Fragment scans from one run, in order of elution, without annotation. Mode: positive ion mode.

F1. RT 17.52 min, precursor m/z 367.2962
| m/z | rel. int. |
|---|---|
| 105.0268 | 2 |
| 115.0758 | 3 |
| 120.0429 | 5 |
| 268.1230 | 10 |
| 269.1295 | 4 |
| 270.1307 | 4 |
| 286.0871 | 2 |
| 291.2069 | 4 |
| 299.1566 | 3 |
| 303.1339 | 3 |
| 310.1057 | 3 |
| 329.2090 | 3 |
| 348.1544 | 5 |
| 349.1417 | 2 |
| 349.2455 | 5 |
| 351.2052 | 7 |
| 365.1355 | 5 |
| 367.2957 | 100 |

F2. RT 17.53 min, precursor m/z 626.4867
| m/z | rel. int. |
|---|---|
| 105.0595 | 5 |
| 265.0934 | 4 |
| 271.2256 | 72 |
| 277.1013 | 5 |
| 278.1030 | 8 |
| 289.2353 | 100 |
| 347.1172 | 6 |
| 355.2552 | 6 |
| 356.2928 | 16 |
| 361.1640 | 5 |
| 374.2990 | 11 |
| 391.2762 | 5 |
| 392.2976 | 13 |
| 394.1634 | 5 |
| 414.2358 | 4 |
| 421.1115 | 5 |
| 609.2797 | 5 |
| 624.2390 | 5 |

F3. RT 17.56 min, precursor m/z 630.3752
| m/z | rel. int. |
|---|---|
| 109.0965 | 3 |
| 271.2263 | 53 |
| 272.2282 | 12 |
| 289.2365 | 100 |
| 290.2403 | 17 |
| 291.2313 | 3 |
| 325.1100 | 2 |

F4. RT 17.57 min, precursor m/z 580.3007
| m/z | rel. int. |
|---|---|
| 97.0596 | 24 |
| 115.0728 | 25 |
| 273.1197 | 24 |
| 280.0651 | 18 |
| 287.1503 | 78 |
| 288.1610 | 30 |
| 291.1489 | 17 |
| 345.1554 | 29 |
| 347.2518 | 22 |
| 356.2993 | 21 |
| 359.1702 | 38 |
| 373.1834 | 100 |
| 391.1956 | 59 |
| 444.1627 | 21 |
| 459.2010 | 19 |
| 477.2420 | 29 |
| 563.2664 | 18 |
| 578.3249 | 30 |

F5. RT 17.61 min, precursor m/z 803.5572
| m/z | rel. int. |
|---|---|
| 271.2263 | 7 |
| 272.2292 | 3 |
| 394.2309 | 2 |
| 412.2456 | 34 |
| 413.2490 | 14 |
| 414.2978 | 100 |
| 415.3002 | 20 |
| 455.3241 | 4 |

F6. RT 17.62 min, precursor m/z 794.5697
| m/z | rel. int. |
|---|---|
| 98.0502 | 31 |
| 124.0743 | 57 |
| 132.0387 | 66 |
| 236.2031 | 100 |
| 254.2124 | 79 |
| 255.2047 | 16 |
| 339.2691 | 28 |
| 356.2992 | 57 |
| 357.3037 | 18 |
| 374.3058 | 23 |
| 375.3141 | 17 |
| 392.3118 | 73 |
| 393.3200 | 46 |
| 403.2557 | 73 |
| 404.2626 | 58 |
| 405.2546 | 19 |
| 406.2016 | 31 |
| 407.1887 | 20 |

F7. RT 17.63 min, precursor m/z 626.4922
| m/z | rel. int. |
|---|---|
| 235.1873 | 4 |
| 277.1039 | 7 |
| 278.1101 | 4 |
| 289.2354 | 5 |
| 321.2529 | 5 |
| 339.2570 | 7 |
| 340.2711 | 4 |
| 356.2951 | 100 |
| 357.3022 | 30 |
| 358.3051 | 8 |
| 374.3048 | 36 |
| 375.3065 | 12 |
| 392.3153 | 40 |
| 393.3118 | 7 |
| 626.4995 | 8 |

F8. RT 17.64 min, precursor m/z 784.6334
| m/z | rel. int. |
|---|---|
| 100.0713 | 6 |
| 107.0833 | 4 |
| 135.1142 | 6 |
| 321.2586 | 10 |
| 322.2607 | 9 |
| 339.2700 | 24 |
| 340.2731 | 21 |
| 341.2738 | 3 |
| 356.2954 | 72 |
| 357.2977 | 64 |
| 358.3008 | 13 |
| 374.3059 | 33 |
| 375.3089 | 31 |
| 376.3112 | 6 |
| 392.3162 | 100 |
| 393.3199 | 92 |
| 394.3215 | 23 |
| 784.6302 | 16 |

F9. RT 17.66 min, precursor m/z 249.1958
| m/z | rel. int. |
|---|---|
| 91.0475 | 69 |
| 92.0516 | 6 |
| 93.0625 | 16 |
| 94.0664 | 6 |
| 95.0828 | 16 |
| 103.0491 | 12 |
| 105.0668 | 100 |
| 106.0673 | 18 |
| 107.0855 | 34 |
| 108.0971 | 8 |
| 109.1120 | 10 |
| 115.0498 | 11 |
| 117.0676 | 10 |
| 119.0778 | 19 |
| 120.0933 | 9 |
| 121.1010 | 16 |
| 133.0957 | 37 |
| 146.0582 | 7 |

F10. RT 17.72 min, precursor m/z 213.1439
| m/z | rel. int. |
|---|---|
| 89.0338 | 7 |
| 91.0460 | 7 |
| 94.0632 | 22 |
| 95.0555 | 23 |
| 96.0628 | 25 |
| 98.0592 | 8 |
| 100.0707 | 51 |
| 104.0567 | 10 |
| 105.0360 | 8 |
| 107.0572 | 44 |
| 109.0741 | 8 |
| 115.0596 | 33 |
| 116.1054 | 13 |
| 121.0758 | 100 |
| 122.0845 | 77 |
| 123.0820 | 15 |
| 140.0521 | 9 |
| 211.1546 | 8 |

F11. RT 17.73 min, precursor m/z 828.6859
| m/z | rel. int. |
|---|---|
| 100.0736 | 3 |
| 321.2706 | 4 |
| 339.2779 | 8 |
| 340.2728 | 8 |
| 356.2959 | 36 |
| 357.3003 | 19 |
| 358.3061 | 3 |
| 374.3060 | 8 |
| 392.3162 | 31 |
| 393.3221 | 22 |
| 437.1390 | 3 |
| 437.3712 | 100 |
| 438.2518 | 13 |
| 438.3800 | 65 |
| 439.2340 | 6 |
| 439.3750 | 12 |
| 440.2109 | 4 |
| 441.2158 | 6 |

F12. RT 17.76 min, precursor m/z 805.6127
| m/z | rel. int. |
|---|---|
| 414.2986 | 100 |
| 415.2997 | 52 |
| 416.2990 | 9 |
| 455.3204 | 4 |
| 456.3263 | 2 |
| 805.6012 | 6 |

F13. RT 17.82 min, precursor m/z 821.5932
| m/z | rel. int. |
|---|---|
| 323.1972 | 9 |
| 356.3008 | 24 |
| 387.1823 | 7 |
| 392.3213 | 25 |
| 399.1018 | 8 |
| 414.2589 | 19 |
| 415.2664 | 10 |
| 429.1588 | 11 |
| 430.2732 | 100 |
| 431.2751 | 63 |
| 432.2505 | 34 |
| 433.2876 | 53 |
| 434.1762 | 8 |
| 434.2985 | 22 |
| 445.3228 | 8 |
| 452.1220 | 9 |
| 540.0281 | 8 |
| 806.3177 | 8 |

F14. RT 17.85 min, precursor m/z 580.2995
| m/z | rel. int. |
|---|---|
| 97.0669 | 15 |
| 259.1286 | 16 |
| 277.1154 | 18 |
| 287.1526 | 68 |
| 288.1527 | 13 |
| 305.1612 | 15 |
| 356.2870 | 17 |
| 359.1655 | 19 |
| 373.1896 | 100 |
| 374.1816 | 30 |
| 377.1703 | 18 |
| 391.2101 | 55 |
| 392.2024 | 21 |
| 459.2242 | 23 |
| 477.2440 | 36 |
| 478.2258 | 12 |
| 529.3643 | 12 |
| 563.2701 | 12 |

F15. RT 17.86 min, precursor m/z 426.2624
| m/z | rel. int. |
|---|---|
| 105.0672 | 3 |
| 124.0659 | 2 |
| 271.2280 | 100 |
| 272.2269 | 13 |
| 309.0576 | 2 |
| 310.2303 | 3 |
| 315.1021 | 2 |
| 337.2545 | 2 |
| 355.2671 | 4 |
| 373.2672 | 4 |
| 373.4428 | 3 |
| 377.1736 | 3 |
| 393.2179 | 3 |
| 406.2682 | 3 |
| 407.2313 | 3 |
| 408.2508 | 5 |
| 410.2351 | 3 |
| 426.2598 | 11 |

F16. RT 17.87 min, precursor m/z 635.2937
| m/z | rel. int. |
|---|---|
| 273.1186 | 36 |
| 291.1425 | 40 |
| 310.1027 | 32 |
| 320.1423 | 29 |
| 327.1334 | 26 |
| 341.1567 | 39 |
| 345.1525 | 100 |
| 356.2889 | 87 |
| 357.3051 | 42 |
| 359.1784 | 65 |
| 360.1797 | 39 |
| 363.1429 | 33 |
| 374.3106 | 30 |
| 384.1347 | 28 |
| 392.3160 | 37 |
| 414.3180 | 28 |
| 445.2000 | 43 |
| 463.2105 | 44 |

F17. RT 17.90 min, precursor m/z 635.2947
| m/z | rel. int. |
|---|---|
| 101.0669 | 19 |
| 265.1840 | 14 |
| 327.1295 | 20 |
| 343.1425 | 16 |
| 345.1533 | 100 |
| 346.1448 | 17 |
| 356.2943 | 22 |
| 359.1624 | 61 |
| 360.1609 | 15 |
| 363.1501 | 13 |
| 374.2990 | 14 |
| 377.1655 | 26 |
| 431.1934 | 16 |
| 445.2086 | 20 |
| 463.2218 | 30 |
| 525.3342 | 20 |
| 618.3126 | 14 |
| 633.2847 | 18 |

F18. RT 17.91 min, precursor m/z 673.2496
| m/z | rel. int. |
|---|---|
| 250.1543 | 1 |
| 293.1578 | 1 |
| 322.1194 | 1 |
| 331.1011 | 1 |
| 354.2731 | 1 |
| 375.2838 | 1 |
| 401.1500 | 1 |
| 448.2581 | 1 |
| 478.1100 | 1 |
| 487.1607 | 1 |
| 488.1989 | 1 |
| 525.3621 | 1 |
| 639.4445 | 1 |
| 656.3656 | 1 |
| 670.4636 | 1 |
| 671.2404 | 1 |
| 671.3983 | 1 |
| 673.2469 | 100 |

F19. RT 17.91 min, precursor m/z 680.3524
| m/z | rel. int. |
|---|---|
| 293.1557 | 4 |
| 341.1410 | 6 |
| 345.1621 | 7 |
| 346.1751 | 3 |
| 356.2903 | 6 |
| 359.1763 | 10 |
| 363.1695 | 9 |
| 392.3173 | 4 |
| 393.3281 | 4 |
| 445.2032 | 9 |
| 463.2361 | 6 |
| 464.2281 | 4 |
| 525.3378 | 10 |
| 526.3485 | 7 |
| 531.2347 | 4 |
| 549.2433 | 8 |
| 678.4188 | 3 |
| 680.3461 | 100 |

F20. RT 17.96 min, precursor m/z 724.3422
| m/z | rel. int. |
|---|---|
| 327.1343 | 34 |
| 339.1324 | 29 |
| 345.1579 | 95 |
| 346.1571 | 17 |
| 363.1684 | 18 |
| 405.2184 | 16 |
| 413.1721 | 24 |
| 431.1869 | 100 |
| 432.1852 | 32 |
| 449.2086 | 16 |
| 517.2324 | 22 |
| 518.2513 | 16 |
| 525.3295 | 39 |
| 535.2211 | 31 |
| 603.2637 | 29 |
| 621.2592 | 22 |
| 707.3201 | 19 |
| 708.2963 | 16 |

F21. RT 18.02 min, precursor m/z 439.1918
| m/z | rel. int. |
|---|---|
| 105.0581 | 15 |
| 109.0513 | 15 |
| 118.0559 | 28 |
| 119.0833 | 20 |
| 130.0628 | 81 |
| 131.0718 | 12 |
| 134.0475 | 65 |
| 135.0453 | 12 |
| 144.0818 | 32 |
| 182.0691 | 13 |
| 250.1144 | 100 |
| 285.1951 | 11 |
| 295.0916 | 15 |
| 297.2363 | 15 |
| 356.2884 | 32 |
| 369.2732 | 28 |
| 380.3288 | 35 |
| 437.1433 | 13 |

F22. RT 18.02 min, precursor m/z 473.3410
| m/z | rel. int. |
|---|---|
| 268.1328 | 63 |
| 291.1795 | 81 |
| 300.1528 | 60 |
| 311.1031 | 62 |
| 318.1601 | 71 |
| 336.0164 | 94 |
| 346.1526 | 58 |
| 369.2775 | 74 |
| 379.0678 | 56 |
| 403.2626 | 71 |
| 413.3111 | 81 |
| 440.2296 | 95 |
| 440.3130 | 92 |
| 454.2249 | 71 |
| 455.3337 | 56 |
| 456.2548 | 84 |
| 471.2501 | 92 |
| 471.3601 | 100 |

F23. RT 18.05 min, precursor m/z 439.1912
| m/z | rel. int. |
|---|---|
| 98.0946 | 12 |
| 105.0563 | 13 |
| 118.0617 | 24 |
| 130.0642 | 47 |
| 134.0471 | 64 |
| 143.0809 | 12 |
| 144.0764 | 35 |
| 182.0472 | 32 |
| 250.1133 | 100 |
| 261.1092 | 12 |
| 275.0947 | 12 |
| 302.0888 | 19 |
| 349.2646 | 14 |
| 356.2778 | 17 |
| 380.3217 | 13 |
| 419.2499 | 16 |
| 420.0962 | 20 |
| 421.2043 | 14 |

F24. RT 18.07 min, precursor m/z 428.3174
| m/z | rel. int. |
|---|---|
| 91.0480 | 27 |
| 105.0657 | 35 |
| 109.0744 | 39 |
| 113.0892 | 32 |
| 119.0821 | 26 |
| 271.0964 | 27 |
| 271.2161 | 61 |
| 300.0895 | 26 |
| 306.1086 | 32 |
| 339.2581 | 100 |
| 346.2590 | 28 |
| 355.2571 | 28 |
| 366.1228 | 35 |
| 373.2654 | 28 |
| 394.2554 | 34 |
| 410.1240 | 43 |
| 411.2839 | 36 |
| 412.2693 | 29 |

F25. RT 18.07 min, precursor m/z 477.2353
| m/z | rel. int. |
|---|---|
| 105.0650 | 100 |
| 120.0373 | 31 |
| 164.1313 | 39 |
| 310.2167 | 28 |
| 327.0819 | 27 |
| 343.1061 | 42 |
| 408.2943 | 31 |
| 421.1112 | 36 |
| 428.3148 | 33 |
| 440.2650 | 52 |
| 441.1024 | 27 |
| 441.2343 | 40 |
| 443.1777 | 28 |
| 459.3008 | 30 |
| 460.1897 | 29 |
| 460.3201 | 28 |
| 461.2437 | 37 |
| 475.2397 | 33 |

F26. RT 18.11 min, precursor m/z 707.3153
| m/z | rel. int. |
|---|---|
| 155.0704 | 11 |
| 259.1185 | 9 |
| 277.1292 | 10 |
| 327.1451 | 32 |
| 328.1449 | 7 |
| 345.1554 | 100 |
| 346.1572 | 19 |
| 363.1625 | 24 |
| 413.1759 | 8 |
| 431.1889 | 54 |
| 432.1937 | 13 |
| 449.2034 | 17 |
| 450.2056 | 5 |
| 517.2325 | 16 |
| 518.2343 | 9 |
| 535.2363 | 13 |
| 536.2434 | 5 |
| 603.2513 | 6 |

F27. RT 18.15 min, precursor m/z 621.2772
| m/z | rel. int. |
|---|---|
| 120.0358 | 62 |
| 265.1064 | 76 |
| 290.0824 | 57 |
| 292.1451 | 100 |
| 299.1275 | 64 |
| 329.1418 | 58 |
| 334.1133 | 65 |
| 343.0776 | 59 |
| 363.0864 | 62 |
| 367.1744 | 65 |
| 386.0753 | 57 |
| 386.2018 | 60 |
| 419.1992 | 75 |
| 439.3332 | 59 |
| 464.1297 | 83 |
| 602.2802 | 60 |
| 606.2910 | 68 |
| 619.3385 | 65 |

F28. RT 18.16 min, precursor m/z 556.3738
| m/z | rel. int. |
|---|---|
| 109.1020 | 2 |
| 120.0430 | 2 |
| 321.2559 | 7 |
| 339.2649 | 18 |
| 340.2733 | 3 |
| 372.2184 | 3 |
| 519.2186 | 3 |
| 520.3374 | 100 |
| 521.3512 | 24 |
| 522.3510 | 8 |
| 538.2258 | 3 |
| 538.3669 | 8 |
| 539.3424 | 3 |
| 541.3837 | 3 |

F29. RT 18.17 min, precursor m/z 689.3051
| m/z | rel. int. |
|---|---|
| 96.0296 | 45 |
| 268.1688 | 44 |
| 287.1021 | 45 |
| 315.0721 | 68 |
| 333.1483 | 54 |
| 335.1741 | 47 |
| 349.2735 | 47 |
| 368.2570 | 45 |
| 403.1854 | 47 |
| 405.2951 | 64 |
| 442.2499 | 48 |
| 522.1373 | 46 |
| 550.1505 | 56 |
| 554.1937 | 52 |
| 619.3331 | 53 |
| 626.3777 | 54 |
| 674.4559 | 100 |
| 687.2479 | 79 |

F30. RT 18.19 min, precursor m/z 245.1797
| m/z | rel. int. |
|---|---|
| 92.0409 | 29 |
| 104.0464 | 30 |
| 105.0509 | 15 |
| 115.0373 | 7 |
| 116.1065 | 11 |
| 117.0545 | 6 |
| 118.0446 | 15 |
| 119.0397 | 14 |
| 120.0402 | 100 |
| 121.0458 | 8 |
| 130.0667 | 14 |
| 131.0592 | 12 |
| 137.0414 | 17 |
| 144.0449 | 7 |
| 146.0548 | 8 |
| 160.0713 | 22 |
| 161.0730 | 8 |
| 173.0766 | 12 |

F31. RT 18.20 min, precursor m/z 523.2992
| m/z | rel. int. |
|---|---|
| 283.1403 | 38 |
| 297.1388 | 37 |
| 311.1398 | 90 |
| 327.1945 | 26 |
| 333.0849 | 34 |
| 353.2580 | 36 |
| 360.2149 | 64 |
| 376.2153 | 41 |
| 377.0834 | 50 |
| 378.0804 | 29 |
| 385.1060 | 30 |
| 388.1901 | 35 |
| 391.2036 | 62 |
| 489.3037 | 64 |
| 495.2893 | 42 |
| 505.2651 | 49 |
| 507.3260 | 100 |
| 508.2948 | 48 |

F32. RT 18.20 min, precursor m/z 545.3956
| m/z | rel. int. |
|---|---|
| 94.0685 | 12 |
| 95.0747 | 18 |
| 107.0765 | 15 |
| 112.0631 | 28 |
| 321.2479 | 14 |
| 357.2705 | 10 |
| 382.3365 | 16 |
| 392.1907 | 17 |
| 408.1165 | 19 |
| 511.2329 | 10 |
| 527.3833 | 82 |
| 528.2150 | 13 |
| 528.3828 | 41 |
| 530.2784 | 13 |
| 542.4609 | 18 |
| 543.2173 | 10 |
| 543.3318 | 14 |
| 545.3936 | 100 |

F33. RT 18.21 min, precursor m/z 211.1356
| m/z | rel. int. |
|---|---|
| 94.0552 | 11 |
| 103.0467 | 7 |
| 108.0742 | 12 |
| 110.0565 | 7 |
| 114.0258 | 7 |
| 115.0515 | 100 |
| 116.0571 | 12 |
| 121.0778 | 6 |
| 122.0591 | 8 |
| 123.0003 | 7 |
| 133.1019 | 10 |
| 138.0417 | 10 |
| 140.0472 | 16 |
| 143.0950 | 11 |
| 154.0791 | 8 |
| 159.1147 | 7 |
| 168.0749 | 8 |
| 192.0712 | 6 |

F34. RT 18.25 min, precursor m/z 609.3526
| m/z | rel. int. |
|---|---|
| 95.0788 | 7 |
| 97.0244 | 8 |
| 285.2386 | 100 |
| 286.2524 | 22 |
| 289.2251 | 10 |
| 307.2349 | 20 |
| 313.2393 | 20 |
| 317.1312 | 7 |
| 327.1014 | 6 |
| 327.2560 | 16 |
| 393.2579 | 6 |
| 411.2766 | 18 |
| 429.2820 | 25 |
| 430.2791 | 9 |
| 447.2922 | 13 |
| 448.3001 | 6 |
| 473.1673 | 6 |
| 592.3090 | 7 |

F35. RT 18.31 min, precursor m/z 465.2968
| m/z | rel. int. |
|---|---|
| 105.0792 | 16 |
| 107.0775 | 13 |
| 121.0998 | 15 |
| 289.2246 | 13 |
| 302.2252 | 12 |
| 307.2409 | 30 |
| 308.2475 | 16 |
| 321.2600 | 14 |
| 329.1011 | 18 |
| 329.2270 | 23 |
| 339.2713 | 30 |
| 395.2993 | 20 |
| 396.3225 | 25 |
| 413.3059 | 26 |
| 428.3148 | 100 |
| 429.3185 | 37 |
| 447.2229 | 16 |
| 463.2399 | 14 |

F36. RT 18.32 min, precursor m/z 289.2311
| m/z | rel. int. |
|---|---|
| 101.0584 | 21 |
| 103.0454 | 16 |
| 105.0624 | 29 |
| 123.0984 | 21 |
| 131.0709 | 18 |
| 141.0692 | 14 |
| 268.7315 | 5 |
| 269.1852 | 24 |
| 270.0537 | 16 |
| 271.1604 | 18 |
| 273.1873 | 100 |
| 274.0229 | 17 |
| 275.8068 | 4 |
| 287.0552 | 21 |
| 287.1880 | 15 |
| 287.3187 | 76 |
| 287.7296 | 17 |

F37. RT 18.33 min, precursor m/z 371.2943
| m/z | rel. int. |
|---|---|
| 91.0475 | 3 |
| 94.0558 | 4 |
| 109.0979 | 3 |
| 112.0732 | 77 |
| 113.0733 | 5 |
| 129.1052 | 4 |
| 172.1033 | 2 |
| 292.2567 | 3 |
| 311.2581 | 3 |
| 312.2561 | 8 |
| 329.2704 | 9 |
| 353.2782 | 26 |
| 354.2817 | 7 |
| 355.1359 | 3 |
| 355.2469 | 2 |
| 356.2232 | 3 |
| 369.3108 | 100 |
| 371.2910 | 52 |

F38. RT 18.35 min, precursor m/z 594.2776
| m/z | rel. int. |
|---|---|
| 97.0623 | 19 |
| 286.2581 | 21 |
| 289.2104 | 62 |
| 301.1194 | 55 |
| 302.1011 | 21 |
| 307.2372 | 86 |
| 308.2373 | 26 |
| 317.1404 | 21 |
| 327.1322 | 20 |
| 328.1292 | 29 |
| 345.1584 | 100 |
| 363.1696 | 22 |
| 387.1706 | 47 |
| 431.1794 | 37 |
| 441.2527 | 20 |
| 576.3489 | 23 |
| 577.2618 | 39 |
| 592.4363 | 20 |

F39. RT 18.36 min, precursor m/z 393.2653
| m/z | rel. int. |
|---|---|
| 105.0617 | 24 |
| 107.0829 | 8 |
| 149.0263 | 6 |
| 274.1075 | 10 |
| 304.0959 | 6 |
| 314.2329 | 7 |
| 321.2632 | 15 |
| 338.2972 | 7 |
| 339.2630 | 48 |
| 340.2584 | 7 |
| 341.2284 | 9 |
| 355.2839 | 11 |
| 356.2952 | 100 |
| 357.2953 | 35 |
| 358.2370 | 10 |
| 374.2104 | 7 |
| 376.2449 | 9 |
| 391.3327 | 9 |

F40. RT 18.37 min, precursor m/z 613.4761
| m/z | rel. int. |
|---|---|
| 285.2499 | 2 |
| 289.2295 | 46 |
| 290.2400 | 5 |
| 291.2292 | 2 |
| 307.2393 | 100 |
| 308.2401 | 20 |
| 309.2407 | 2 |
| 357.2811 | 5 |

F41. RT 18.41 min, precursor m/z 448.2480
| m/z | rel. int. |
|---|---|
| 105.0562 | 10 |
| 132.0450 | 10 |
| 285.2401 | 63 |
| 295.0554 | 18 |
| 298.0418 | 9 |
| 305.2265 | 10 |
| 307.2293 | 28 |
| 319.2159 | 9 |
| 328.2104 | 9 |
| 342.1597 | 9 |
| 354.2863 | 9 |
| 405.1972 | 100 |
| 406.1983 | 13 |
| 412.2079 | 13 |
| 414.2972 | 11 |
| 415.1926 | 11 |
| 432.2429 | 8 |
| 446.2710 | 14 |

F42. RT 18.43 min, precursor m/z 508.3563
| m/z | rel. int. |
|---|---|
| 100.0718 | 1 |
| 105.0674 | 3 |
| 107.0849 | 2 |
| 119.0845 | 2 |
| 120.0442 | 1 |
| 131.0818 | 1 |
| 133.1001 | 1 |
| 337.2500 | 1 |
| 354.2733 | 2 |
| 438.2793 | 1 |
| 455.3080 | 2 |
| 456.2947 | 2 |
| 473.3134 | 4 |
| 474.3219 | 1 |
| 490.3432 | 13 |
| 491.3361 | 7 |
| 492.3352 | 2 |
| 508.3542 | 100 |

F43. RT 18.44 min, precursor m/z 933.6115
| m/z | rel. int. |
|---|---|
| 285.2382 | 62 |
| 286.2460 | 49 |
| 287.2458 | 16 |
| 313.2885 | 5 |
| 426.2615 | 61 |
| 427.2663 | 53 |
| 428.2660 | 23 |
| 429.1212 | 5 |
| 429.2913 | 11 |
| 473.2977 | 6 |
| 474.3276 | 6 |
| 475.3220 | 7 |
| 490.3300 | 8 |
| 491.3370 | 9 |
| 508.3535 | 100 |
| 509.3595 | 77 |
| 510.3722 | 24 |
| 630.2533 | 7 |

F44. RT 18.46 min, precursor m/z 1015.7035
| m/z | rel. int. |
|---|---|
| 473.3200 | 4 |
| 490.3477 | 11 |
| 491.3415 | 6 |
| 508.3530 | 100 |
| 509.3553 | 45 |
| 510.3588 | 8 |

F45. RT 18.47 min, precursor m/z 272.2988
| m/z | rel. int. |
|---|---|
| 91.0478 | 100 |
| 95.0355 | 20 |
| 100.0648 | 19 |
| 103.0759 | 8 |
| 115.0676 | 26 |
| 116.0519 | 22 |
| 117.0599 | 21 |
| 120.0441 | 26 |
| 123.0217 | 4 |
| 136.0777 | 19 |
| 136.9402 | 6 |
| 246.1880 | 11 |
| 259.8569 | 6 |
| 270.0654 | 8 |
| 270.7710 | 9 |

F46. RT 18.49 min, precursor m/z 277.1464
| m/z | rel. int. |
|---|---|
| 91.0449 | 14 |
| 95.0894 | 6 |
| 102.0888 | 7 |
| 103.0549 | 10 |
| 105.0593 | 10 |
| 106.0528 | 7 |
| 107.0508 | 100 |
| 108.0435 | 21 |
| 111.0555 | 7 |
| 121.0253 | 15 |
| 122.0396 | 7 |
| 126.0883 | 7 |
| 129.0442 | 6 |
| 143.0763 | 6 |
| 149.0333 | 15 |
| 151.0193 | 6 |
| 163.1184 | 9 |
| 274.1024 | 6 |

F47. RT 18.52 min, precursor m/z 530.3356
| m/z | rel. int. |
|---|---|
| 120.0505 | 3 |
| 265.1042 | 4 |
| 291.0733 | 4 |
| 317.1315 | 3 |
| 318.1404 | 5 |
| 378.2984 | 4 |
| 392.1224 | 4 |
| 395.1540 | 4 |
| 395.2764 | 4 |
| 496.2142 | 4 |
| 509.4229 | 4 |
| 510.1445 | 4 |
| 510.2982 | 5 |
| 512.2741 | 7 |
| 514.2174 | 6 |
| 527.3528 | 4 |
| 528.2640 | 10 |
| 530.3301 | 100 |

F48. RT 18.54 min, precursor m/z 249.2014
| m/z | rel. int. |
|---|---|
| 91.0485 | 100 |
| 92.0446 | 5 |
| 95.0792 | 22 |
| 100.0830 | 5 |
| 101.0523 | 5 |
| 103.0523 | 14 |
| 105.0641 | 65 |
| 106.0679 | 10 |
| 107.0773 | 16 |
| 108.0842 | 6 |
| 109.1014 | 8 |
| 113.0702 | 6 |
| 116.1035 | 14 |
| 117.0631 | 9 |
| 119.0853 | 10 |
| 120.0764 | 8 |
| 121.0941 | 15 |
| 131.0885 | 5 |

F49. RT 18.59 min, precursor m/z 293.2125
| m/z | rel. int. |
|---|---|
| 105.0729 | 4 |
| 117.9545 | 2 |
| 121.0280 | 5 |
| 143.0736 | 3 |
| 149.0216 | 4 |
| 259.0112 | 13 |
| 260.0229 | 4 |
| 274.0349 | 100 |
| 275.0389 | 21 |
| 275.1952 | 3 |
| 276.0251 | 12 |
| 293.2098 | 34 |

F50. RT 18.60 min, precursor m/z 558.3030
| m/z | rel. int. |
|---|---|
| 107.0770 | 11 |
| 253.2166 | 10 |
| 285.2377 | 85 |
| 286.2542 | 11 |
| 288.1626 | 11 |
| 289.1747 | 30 |
| 290.1696 | 10 |
| 292.0443 | 9 |
| 293.2159 | 20 |
| 294.0771 | 10 |
| 486.2646 | 12 |
| 492.2625 | 22 |
| 504.2691 | 100 |
| 505.2904 | 15 |
| 522.2951 | 12 |
| 543.3747 | 12 |
| 556.2507 | 9 |
| 558.2958 | 32 |

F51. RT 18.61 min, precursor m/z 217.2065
| m/z | rel. int. |
|---|---|
| 91.0516 | 50 |
| 100.0859 | 28 |
| 102.0867 | 33 |
| 103.0436 | 25 |
| 104.0381 | 16 |
| 105.0728 | 100 |
| 116.0979 | 60 |
| 117.9507 | 5 |
| 118.0855 | 31 |
| 143.0928 | 31 |
| 146.0645 | 18 |

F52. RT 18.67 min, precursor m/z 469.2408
| m/z | rel. int. |
|---|---|
| 105.0627 | 7 |
| 127.1059 | 6 |
| 277.1037 | 6 |
| 285.2642 | 4 |
| 287.2108 | 7 |
| 293.2131 | 4 |
| 305.2149 | 15 |
| 327.2072 | 6 |
| 377.1410 | 4 |
| 379.2922 | 9 |
| 397.3241 | 8 |
| 398.3164 | 9 |
| 415.3089 | 17 |
| 433.2914 | 4 |
| 435.1552 | 4 |
| 453.1731 | 4 |
| 467.2232 | 4 |
| 469.2352 | 100 |

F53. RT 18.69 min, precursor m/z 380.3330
| m/z | rel. int. |
|---|---|
| 98.0911 | 11 |
| 99.0959 | 1 |
| 126.1297 | 1 |
| 364.2987 | 1 |
| 365.3085 | 1 |
| 378.3185 | 1 |
| 380.3322 | 100 |

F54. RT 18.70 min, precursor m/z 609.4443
| m/z | rel. int. |
|---|---|
| 109.0987 | 11 |
| 111.1143 | 3 |
| 287.2137 | 51 |
| 288.2180 | 11 |
| 305.2250 | 100 |
| 306.2286 | 24 |
| 307.2331 | 3 |

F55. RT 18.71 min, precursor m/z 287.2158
| m/z | rel. int. |
|---|---|
| 91.0505 | 5 |
| 102.0325 | 3 |
| 104.0418 | 4 |
| 105.0632 | 3 |
| 109.1040 | 8 |
| 116.1051 | 4 |
| 120.0823 | 2 |
| 130.0543 | 4 |
| 133.1364 | 1 |
| 185.1320 | 3 |
| 262.9810 | 2 |
| 269.2274 | 4 |
| 269.3176 | 6 |
| 271.1612 | 7 |
| 273.1595 | 3 |
| 285.1560 | 3 |
| 285.2934 | 2 |
| 287.2133 | 100 |

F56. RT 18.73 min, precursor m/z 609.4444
| m/z | rel. int. |
|---|---|
| 109.0985 | 14 |
| 111.1133 | 5 |
| 269.2032 | 2 |
| 287.2139 | 54 |
| 288.2168 | 12 |
| 305.2253 | 100 |
| 306.2285 | 26 |
| 307.2295 | 3 |

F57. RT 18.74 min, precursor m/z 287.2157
| m/z | rel. int. |
|---|---|
| 92.0363 | 3 |
| 95.0776 | 6 |
| 104.0494 | 6 |
| 105.0942 | 4 |
| 109.0293 | 2 |
| 109.0990 | 11 |
| 111.1082 | 4 |
| 115.0507 | 3 |
| 121.0269 | 4 |
| 130.0210 | 2 |
| 131.0863 | 2 |
| 163.0108 | 3 |
| 205.0568 | 4 |
| 269.2078 | 3 |
| 270.1585 | 3 |
| 285.3311 | 4 |
| 285.6915 | 3 |
| 287.2135 | 100 |

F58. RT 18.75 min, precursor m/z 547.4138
| m/z | rel. int. |
|---|---|
| 105.0661 | 2 |
| 112.0741 | 43 |
| 113.0723 | 2 |
| 130.0838 | 2 |
| 305.2167 | 6 |
| 511.3890 | 8 |
| 512.3923 | 2 |
| 529.4017 | 89 |
| 530.4015 | 29 |
| 531.4006 | 5 |
| 547.4109 | 100 |

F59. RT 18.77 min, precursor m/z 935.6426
| m/z | rel. int. |
|---|---|
| 327.2059 | 100 |
| 328.2094 | 75 |
| 329.2130 | 17 |
| 631.4226 | 25 |
| 632.4245 | 50 |
| 633.4225 | 32 |
| 634.4341 | 8 |

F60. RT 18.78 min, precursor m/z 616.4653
| m/z | rel. int. |
|---|---|
| 117.0867 | 17 |
| 287.2111 | 69 |
| 288.2067 | 16 |
| 290.0844 | 6 |
| 291.2235 | 42 |
| 305.2275 | 100 |
| 306.2273 | 37 |
| 307.2314 | 11 |
| 309.2363 | 7 |
| 327.2029 | 13 |
| 343.1751 | 8 |
| 349.2516 | 27 |
| 367.2668 | 19 |
| 425.3195 | 8 |
| 482.2058 | 7 |
| 599.4400 | 70 |
| 600.4408 | 26 |
| 616.4638 | 74 |

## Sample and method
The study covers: Salinispora, Pseudomonas stutzeri, Pseudomonas plecoglossicida, Bacillus velezensis
Instrument: micrOTOF-Q II
Preparation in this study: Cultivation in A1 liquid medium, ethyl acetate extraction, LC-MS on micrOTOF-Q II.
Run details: medium: A1 liquid medium; extract: ethyl acetate; material: culture extract
Project: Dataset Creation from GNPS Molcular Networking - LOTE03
